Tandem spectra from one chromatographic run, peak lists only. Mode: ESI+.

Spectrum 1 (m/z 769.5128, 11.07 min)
[80.9505,10], [82.9484,6], [164.0121,9], [184.0751,12], [203.1806,5], [267.2704,6]
[330.2827,8], [341.3056,38], [342.3097,9], [429.2953,4], [431.3153,6], [627.5332,100]
[628.5402,43], [629.5469,8], [711.5540,76], [712.5587,35], [713.5618,14]

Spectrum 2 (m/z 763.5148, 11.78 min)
[95.0874,5], [101.0723,100], [102.0743,6], [164.0108,8], [184.0743,25], [341.3042,4]
[441.2315,4], [603.5396,5], [625.5217,5], [627.5184,5], [632.6052,6], [699.5607,11]
[700.5508,5], [723.4950,8], [759.6231,8], [760.4825,4], [760.6135,16], [761.6223,35]
[763.5045,14]

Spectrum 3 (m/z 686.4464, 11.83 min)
[158.9644,3], [339.2892,8], [670.7856,7], [671.1089,5], [671.4562,4], [686.4492,100]

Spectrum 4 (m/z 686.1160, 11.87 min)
[685.4349,34], [685.5274,5], [686.1183,88], [686.2466,6], [686.4470,100]

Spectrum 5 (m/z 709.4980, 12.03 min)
[125.0021,4], [184.0746,100], [185.0775,10], [641.5107,54], [642.5148,18], [667.4666,4]
[690.7931,3], [691.1436,5], [705.7994,18], [706.1343,22], [706.4700,13], [706.5363,8]
[706.7950,6], [707.4608,8], [707.5446,4]

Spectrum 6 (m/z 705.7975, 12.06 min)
[184.0745,100], [185.0724,4], [641.5191,5], [705.7967,65]

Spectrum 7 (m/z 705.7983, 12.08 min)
[184.0748,100], [185.0787,9], [641.5114,10], [690.1324,4], [690.4664,7], [690.8021,5]
[705.7989,79]

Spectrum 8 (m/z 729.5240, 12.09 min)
[146.9813,31], [184.0783,5], [251.3153,3], [383.3141,4], [433.3278,4], [467.4089,3]
[523.4666,10], [524.4703,4], [545.4554,14], [546.4565,4], [661.5378,100], [662.5414,42]
[663.5450,6], [669.4418,13], [670.4413,4], [685.4372,7], [686.4302,3], [705.4643,5]
[729.5264,5]

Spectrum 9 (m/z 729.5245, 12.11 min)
[90.9797,3], [146.9827,33], [155.1426,4], [181.0858,4], [184.0723,7], [211.2026,4]
[383.3194,7], [411.3534,5], [433.3254,5], [439.3806,4], [467.4134,5], [495.4480,4]
[523.4734,15], [524.4799,6], [545.4537,10], [546.4593,7], [661.5383,100], [662.5400,55]
[663.5463,12], [669.4465,15], [670.4515,4], [686.4475,4], [706.1348,4], [729.5215,8]

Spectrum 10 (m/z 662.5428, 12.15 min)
[136.0624,6], [155.1448,8], [211.2103,6], [383.3184,24], [384.3240,6], [405.2957,15]
[411.3479,15], [433.3263,14], [439.3768,9], [467.4137,8], [489.3919,9], [495.4363,11]
[517.4250,9], [523.4739,11], [662.5438,100]

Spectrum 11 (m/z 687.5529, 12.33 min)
[383.3183,10], [384.3187,3], [405.2952,6], [406.3047,2], [409.3307,3], [411.3499,3]
[437.3664,8], [459.3470,4], [549.4915,7], [571.4661,4], [572.4758,2], [685.4285,3]
[687.5515,100]

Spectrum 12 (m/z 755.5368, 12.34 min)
[383.3189,6], [409.3278,4], [549.4810,7], [687.5527,100], [688.5585,44], [689.5476,14]

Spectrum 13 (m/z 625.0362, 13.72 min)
[331.9568,1], [393.9725,2], [413.9782,2], [415.9721,2], [455.9883,2], [475.9937,3]
[477.9901,4], [540.0057,11], [541.0075,1], [558.0165,4], [622.0289,100], [623.0317,18]

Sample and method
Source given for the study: food metagenome
Acquired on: maXis
Sample: method: C18 reverse phase UHPLC, ESI positive, Bruker maXis impact HD; setting: liquid; material: Teriyaki_sauce; extract: ethanol-water (9:1); food category: food_source_plant
Title: GFOP - Food - Beverage - Data set 1
Keywords: GFOP, Food, Beverage, FoodOmics, untargeted metabolomics
